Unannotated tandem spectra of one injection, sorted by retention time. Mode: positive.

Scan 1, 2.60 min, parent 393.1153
99.0437 2
177.0697 2
227.0522 3
236.9463 3
247.0646 3
261.0302 2
267.0905 2
307.0770 4
309.1226 2
344.1852 2
349.1189 20
349.1570 3
350.1226 3
367.2080 3
377.0564 2
383.0965 2
391.2358 5
393.1149 100

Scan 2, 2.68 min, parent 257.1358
147.0742 6
163.0957 10
233.9536 6
234.1317 13
257.1350 100

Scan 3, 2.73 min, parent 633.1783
153.0190 4
203.0222 3
225.0070 3
303.0367 3
303.0859 11
305.0899 5
331.0984 4
371.0639 4
476.1110 10
486.1222 3
497.1295 3
567.0135 3
610.1503 4
629.6642 3
630.1696 12
630.6983 6
631.1704 12
633.1791 100

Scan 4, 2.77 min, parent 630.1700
85.0271 28
129.0538 15
147.0635 24
153.0174 23
177.0546 20
201.0025 7
251.0246 9
303.0855 100
304.0922 12
331.1007 14
341.0390 8
377.0531 16
395.0648 24
449.1454 10
465.1420 18
476.1113 54
477.1154 14
630.1675 34

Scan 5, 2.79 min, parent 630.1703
124.9919 8
153.0183 22
154.0212 8
177.0532 10
221.0240 8
287.9915 8
303.0838 100
304.1033 11
326.1304 10
331.0988 15
359.0439 23
377.0564 22
401.0554 10
465.1355 11
466.1490 11
476.1190 46
485.1278 17
612.2087 9

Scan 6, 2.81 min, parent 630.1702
129.0509 22
177.0510 66
236.0011 24
245.0425 23
247.0303 25
278.0580 24
281.0710 38
286.0497 26
301.0734 30
302.0831 47
302.9644 30
303.0802 100
359.0409 24
449.1535 25
465.1537 45
475.1041 27
609.1730 40
630.1659 78

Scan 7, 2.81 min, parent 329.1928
90.9317 9
119.0508 10
146.9778 7
155.0681 9
162.9965 8
167.0703 9
215.1136 7
248.8998 8
265.0305 6
282.1848 10
329.1918 100

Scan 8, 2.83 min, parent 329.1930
98.9730 3
141.1028 3
149.0981 4
176.1335 4
177.0502 3
199.1322 3
207.0125 4
223.0259 4
225.0117 4
251.0367 2
252.9869 4
270.9875 5
274.1682 4
327.1805 3
327.2101 4
327.3071 5
329.1909 100

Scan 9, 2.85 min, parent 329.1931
135.1203 3
147.0553 5
147.1524 2
166.0565 2
187.0389 3
193.1219 4
208.0884 5
217.0514 3
233.1083 2
264.9112 4
269.0372 2
278.0549 3
286.1172 3
289.0948 2
290.0004 3
327.1786 4
329.1922 100

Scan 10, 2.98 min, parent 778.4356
145.0255 10
177.0641 15
241.0747 9
301.9787 12
316.1879 8
334.1954 9
403.9532 9
446.8485 11
450.8265 9
481.0892 9
566.3285 9
662.3621 9
690.3788 10
750.4564 24
765.9503 10
768.2128 8
775.8705 9
778.4406 100

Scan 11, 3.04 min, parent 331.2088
329.1932 28
331.2090 100

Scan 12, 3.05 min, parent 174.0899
90.8986 16
127.1039 10
131.9989 9
145.0716 10
145.1561 10
150.0081 8
150.9674 9
154.0226 7
154.0758 8
154.9662 6
174.0891 100

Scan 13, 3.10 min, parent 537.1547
127.0445 8
201.1373 13
225.0335 8
282.9673 9
299.0786 8
318.9976 10
383.1642 12
384.4244 9
418.1245 12
420.1221 8
428.0024 10
431.1660 12
467.0650 8
471.8308 8
475.1595 15
490.1917 9
531.4882 10
537.1624 100

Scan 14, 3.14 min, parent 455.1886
127.0686 8
149.0946 5
151.0606 8
174.9738 6
177.0538 7
193.1556 10
201.0038 11
220.0532 8
265.0740 10
276.9957 8
319.0827 7
326.1005 5
351.1477 7
369.1525 100
379.9082 8
383.1635 8
453.1664 11
455.1885 88

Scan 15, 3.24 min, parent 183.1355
99.9460 8
107.0635 6
107.0808 7
117.9875 6
123.0842 6
130.9653 5
136.0718 8
140.9491 5
141.9571 20
159.9654 22
163.0544 7
165.1262 6
168.9574 8
170.9678 10
183.1347 100

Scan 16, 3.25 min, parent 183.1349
123.1121 9
125.0941 4
130.9649 4
138.9983 7
140.9545 5
141.9568 13
148.9738 4
159.9707 6
161.9760 4
164.0664 5
176.0401 5
183.1347 100

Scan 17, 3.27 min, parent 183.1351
131.9728 4
137.0960 5
141.9535 7
143.9750 6
147.0778 9
149.1459 5
159.9702 24
160.9701 4
165.0732 5
165.1308 4
174.0159 4
183.1351 100

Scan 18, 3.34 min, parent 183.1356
97.9689 6
100.9430 7
109.1049 9
141.9585 12
158.9754 7
159.9700 13
164.1108 4
183.1359 100

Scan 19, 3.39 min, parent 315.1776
149.0557 19
156.9765 8
177.0425 20
184.0924 12
202.1067 13
210.0659 11
221.0432 8
230.8604 9
235.9449 12
237.1852 10
243.0958 11
257.0421 22
260.0795 17
273.1497 11
282.0646 23
285.0445 14
313.1602 16
315.1760 100

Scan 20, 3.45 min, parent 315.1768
93.0714 4
105.0309 4
114.1041 4
143.0881 6
149.0619 16
201.0645 3
202.1041 5
209.9316 5
229.0725 6
229.1523 5
238.0939 5
255.0927 5
262.9980 3
301.1516 4
301.2069 5
313.1631 16
313.2386 4
315.1769 100

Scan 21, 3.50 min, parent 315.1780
147.0498 7
149.0607 8
177.0482 3
187.1092 5
189.0216 5
192.9760 9
239.0166 5
255.0840 7
255.9058 5
275.1229 3
285.0363 11
285.1777 4
285.9851 5
313.1649 20
313.1945 9
315.1774 100

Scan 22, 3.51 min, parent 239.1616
116.9902 9
135.1185 11
155.9833 13
157.1037 11
165.1241 13
172.9214 10
177.0538 13
181.1177 9
190.0584 9
190.9900 11
192.1047 12
205.0696 10
215.0348 11
215.9957 8
222.9306 13
223.0168 10
226.0877 13
239.1606 100

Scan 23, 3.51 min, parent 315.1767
123.0809 11
149.0556 22
191.0208 11
208.9490 5
227.0919 9
270.2057 7
289.1342 6
313.1599 42
313.2002 10
315.1774 100

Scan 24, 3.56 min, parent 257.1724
105.0335 9
123.1161 9
185.0611 8
196.1056 12
236.0627 10
239.1530 5
250.9405 7
254.9395 7
257.1731 100

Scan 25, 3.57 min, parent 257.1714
139.0101 6
149.9851 12
191.0215 12
196.9957 15
197.1114 4
212.0211 9
247.1359 6
251.0055 5
254.0245 8
257.1693 100

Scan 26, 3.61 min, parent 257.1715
145.0937 7
169.0991 6
173.1216 11
186.0050 6
202.9706 8
217.8226 7
217.9914 8
233.0477 5
257.1725 100

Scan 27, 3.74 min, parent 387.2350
109.1008 1
161.0568 1
182.0016 1
192.0212 1
202.0537 1
237.0267 1
239.0688 1
246.0525 1
270.9570 1
347.1374 1
348.0605 1
349.9692 1
367.2677 1
379.7820 1
385.0056 1
385.2189 1
387.2349 100

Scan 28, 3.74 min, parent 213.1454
84.9616 12
113.0553 5
125.9877 15
131.9317 5
137.1265 4
149.9316 4
155.0035 5
171.0852 9
191.0176 4
194.9079 5
213.1477 100

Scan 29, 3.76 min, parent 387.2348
117.0370 1
130.9440 1
147.0410 1
160.9520 1
177.0375 1
209.0775 1
215.0465 1
216.1160 1
223.0643 1
245.1552 1
259.0468 1
267.0964 1
272.1535 1
289.0041 1
293.1006 1
313.1828 1
385.2125 1
387.2349 100

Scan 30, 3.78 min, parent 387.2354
99.0785 1
145.0218 2
155.9700 2
163.0966 2
187.0540 1
205.1399 1
253.1359 1
276.2049 2
278.0555 1
319.1270 1
368.0688 1
368.2762 1
382.9176 1
387.2355 100

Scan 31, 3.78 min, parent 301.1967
93.0669 9
117.0840 6
121.1023 7
157.1007 7
166.9453 8
173.0060 14
219.0226 8
264.2109 8
274.0623 7
281.0370 6
301.1989 100

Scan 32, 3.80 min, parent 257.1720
133.1032 12
151.1451 4
158.0100 6
173.9821 5
199.1004 5
235.0860 5
239.1066 4
255.1391 5
255.1589 7
257.1724 100

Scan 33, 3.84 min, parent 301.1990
119.0900 4
123.1230 7
219.9328 2
244.0862 3
259.1080 3
260.1512 4
283.0326 3
284.0701 4
299.1794 13
301.1996 100

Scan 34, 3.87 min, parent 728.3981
136.0746 17
186.0999 17
224.1063 17
242.1112 13
339.1699 21
404.1853 13
405.1682 21
421.1277 19
474.2293 25
478.0478 12
502.2257 60
518.2798 17
519.1775 13
554.2772 14
587.3220 34
615.3145 54
674.2753 15
728.4044 100

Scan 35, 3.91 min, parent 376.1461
77.0395 8
130.0644 9
131.0744 8
144.0384 8
156.0317 7
207.0226 9
212.0911 14
243.0059 7
245.0339 9
249.0968 11
269.1226 12
279.0479 8
327.9727 7
345.0757 12
370.1201 12
372.8759 13
374.2186 8
376.1474 100

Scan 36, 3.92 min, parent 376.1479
126.9699 9
130.0624 26
131.0659 9
158.0634 6
170.0622 6
218.9822 6
245.0864 7
257.0516 6
267.0882 7
280.1003 6
284.0950 5
292.1234 6
294.7877 5
302.1214 8
363.1295 6
367.0995 6
374.1493 8
376.1470 100

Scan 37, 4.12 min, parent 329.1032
84.0795 10
143.0953 13
177.0034 7
219.0156 9
243.1541 9
248.9722 8
267.0634 9
271.0603 12
275.1111 7
296.0906 9
298.0683 10
299.0567 11
301.0545 14
313.0618 9
314.0785 18
316.0608 19
326.0735 11
329.1012 100

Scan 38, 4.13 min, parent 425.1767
93.0658 10
133.0992 6
175.1334 18
177.1348 6
221.0983 6
233.1645 6
284.7064 10
287.0381 14
289.0478 43
291.0456 6
294.9751 7
303.1873 10
319.0529 6
325.1305 7
381.1906 6
403.0496 7
423.2366 12
425.1807 100

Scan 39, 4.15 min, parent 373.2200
99.0662 7
155.0724 5
248.9778 7
258.1130 8
284.1301 8
289.1081 6
313.2047 3
317.1340 5
333.6774 10
365.6538 6
367.2470 11
371.1311 6
373.2172 100

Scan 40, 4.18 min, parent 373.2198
111.0403 6
140.9882 5
149.9352 6
210.2424 4
211.0306 4
237.0240 8
242.9436 8
248.9065 6
285.1136 4
286.0339 7
305.1145 3
318.0021 4
323.0371 6
325.1160 4
333.1209 4
355.2090 7
371.2368 17
373.2187 100

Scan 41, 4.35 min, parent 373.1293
79.0498 5
101.0538 5
125.0249 7
155.0512 7
249.9020 10
302.1912 7
315.0876 10
322.1219 5
325.1261 5
343.0821 63
344.0850 9
345.0861 5
357.0916 13
359.1023 8
370.7428 7
371.0966 6
371.2034 35
373.1309 100

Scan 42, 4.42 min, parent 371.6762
152.0771 10
181.0812 8
202.0667 16
254.1176 10
264.1290 9
314.6643 12
315.0840 11
317.6603 11
327.6504 14
328.0570 12
331.0813 11
340.6576 12
343.0802 49
344.0847 12
349.6671 13
350.1613 10
362.6743 9
371.6739 100

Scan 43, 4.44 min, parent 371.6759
177.0410 14
199.0771 10
206.0883 9
229.0697 10
260.0870 9
270.0484 11
281.1635 9
284.1143 16
290.1124 9
297.0916 10
300.0606 13
315.1010 14
327.6511 11
336.1627 14
343.0817 48
349.6555 14
369.2250 15
371.6721 100

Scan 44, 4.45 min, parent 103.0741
76.5116 5
85.0628 32
103.0743 100

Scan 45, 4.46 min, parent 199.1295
81.0049 7
81.0306 100
81.0654 7
111.0411 42
119.9476 6
139.0707 36
140.0764 7
146.9599 13
163.1533 7
165.1650 8
169.0833 20
173.1140 9
175.9608 9
176.0194 11
177.9579 7
181.1661 7
182.9766 7
199.1268 27

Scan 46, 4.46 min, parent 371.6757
166.0985 8
172.0636 8
181.0181 11
197.0948 8
230.1119 8
249.1194 10
285.1312 11
299.1406 14
316.0900 14
327.0481 12
335.6599 8
336.6671 9
343.0813 50
349.6601 21
357.0963 12
358.1040 14
362.6713 11
371.6771 100

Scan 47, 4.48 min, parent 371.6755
137.0042 9
168.8173 10
192.0596 8
194.0732 8
217.0719 7
242.1051 7
305.1343 11
315.0866 14
327.0645 7
328.0492 9
328.1543 15
332.6680 7
340.6554 17
343.0815 71
344.0861 7
349.6607 8
357.0948 13
371.6793 100

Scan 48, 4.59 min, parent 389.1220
140.9925 7
168.0900 9
179.0634 8
183.0227 10
211.0216 28
245.0377 8
273.0382 9
288.0522 12
301.0323 7
302.0519 9
309.1118 8
331.0759 8
339.9157 10
344.0540 17
355.0876 8
359.0767 55
360.0847 12
389.1266 100

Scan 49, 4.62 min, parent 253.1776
125.0903 5
165.0878 4
167.0936 9
175.1387 5
207.1613 9
218.0351 4
236.1237 7
237.1873 4
238.1408 10
253.1761 100

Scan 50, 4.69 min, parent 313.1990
119.0487 3
126.0567 6
143.0922 4
153.0336 3
211.1673 4
219.1786 4
221.0475 5
223.9761 4
254.0532 3
256.9425 3
263.1122 3
279.2548 2
282.0507 9
285.0473 3
300.0601 3
313.2001 100

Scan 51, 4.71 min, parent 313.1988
109.0610 8
136.0193 4
149.0592 5
195.1231 3
202.1082 4
249.1412 6
254.0500 15
254.0832 6
259.9450 6
275.0143 5
282.0518 14
288.0239 4
291.8957 7
292.0215 5
297.0874 4
300.0612 8
311.1867 14
313.1984 100

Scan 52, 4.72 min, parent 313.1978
145.0510 4
151.0155 4
155.0377 5
207.1726 4
212.0504 5
227.1409 5
244.9511 5
254.0520 4
255.0668 5
258.0568 5
271.0590 4
275.1622 4
282.0491 24
282.0769 5
300.0642 5
311.1482 3
311.1803 8
313.1955 100

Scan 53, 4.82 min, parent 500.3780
99.0766 14
117.0900 77
175.1308 58
233.1759 49
257.1699 7
260.1295 6
263.0578 12
289.1284 8
291.2151 17
337.9919 6
358.9229 7
367.2668 9
368.2900 8
385.9254 7
483.3546 100
484.3562 38
485.3495 23
500.3836 50

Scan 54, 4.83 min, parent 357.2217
105.0750 4
171.1000 6
215.0055 5
220.1111 10
288.9247 5
290.0640 5
295.0997 6
296.8720 8
299.0140 6
315.0340 5
317.0117 4
329.0588 7
332.9906 3
335.0164 4
336.8427 8
344.0920 14
355.2071 10
357.2233 100

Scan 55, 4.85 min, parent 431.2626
167.1228 12
207.0318 7
215.0825 7
292.0052 5
300.9982 5
326.2218 6
350.1736 7
361.8999 5
365.0586 5
371.2438 5
375.9260 6
377.0340 6
385.1821 6
388.0280 5
389.0778 4
397.9625 5
429.2512 5
431.2622 100

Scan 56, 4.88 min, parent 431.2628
157.1028 3
209.0370 4
245.1390 6
259.1349 4
332.9106 5
354.9572 3
358.1160 5
395.0090 4
415.9760 3
429.2793 11
431.2632 100

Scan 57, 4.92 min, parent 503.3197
117.0899 10
118.0911 5
149.1251 4
215.0635 3
248.0886 7
251.1553 6
344.8862 5
359.2778 5
361.1144 4
361.2408 3
367.1927 6
398.0090 4
415.2843 4
442.9794 6
452.4947 4
500.5752 4
501.3020 27
503.3214 100

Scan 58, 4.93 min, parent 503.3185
158.1002 2
175.1353 2
246.8507 2
287.9449 2
293.0543 2
296.2376 3
324.9916 3
367.2721 3
371.2454 2
385.2761 2
387.1310 2
420.9178 3
446.1093 3
460.0150 2
500.3803 3
501.2439 3
501.3055 25
503.3181 100

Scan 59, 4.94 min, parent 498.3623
95.0475 35
117.0902 100
160.0935 29
217.1264 34
232.1671 26
233.1725 85
251.9030 31
267.0924 35
315.0378 32
316.0485 28
317.1247 35
349.2589 58
354.2264 34
405.2786 48
437.1217 26
464.9871 28
472.0127 29
498.3669 89

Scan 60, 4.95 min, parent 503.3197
170.0003 1
175.1281 1
209.1149 1
216.0170 1
233.1741 1
257.0801 2
271.9986 1
273.9950 1
306.9634 1
336.8109 1
382.4503 1
445.9454 1
474.9484 1
486.2247 1
487.3216 1
498.5128 1
501.3006 5
503.3191 100

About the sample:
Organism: Citrus sinensis
MS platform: maXis 4G
Extract: ethanol
Strain: Valencia orange
Material: leaf
Project: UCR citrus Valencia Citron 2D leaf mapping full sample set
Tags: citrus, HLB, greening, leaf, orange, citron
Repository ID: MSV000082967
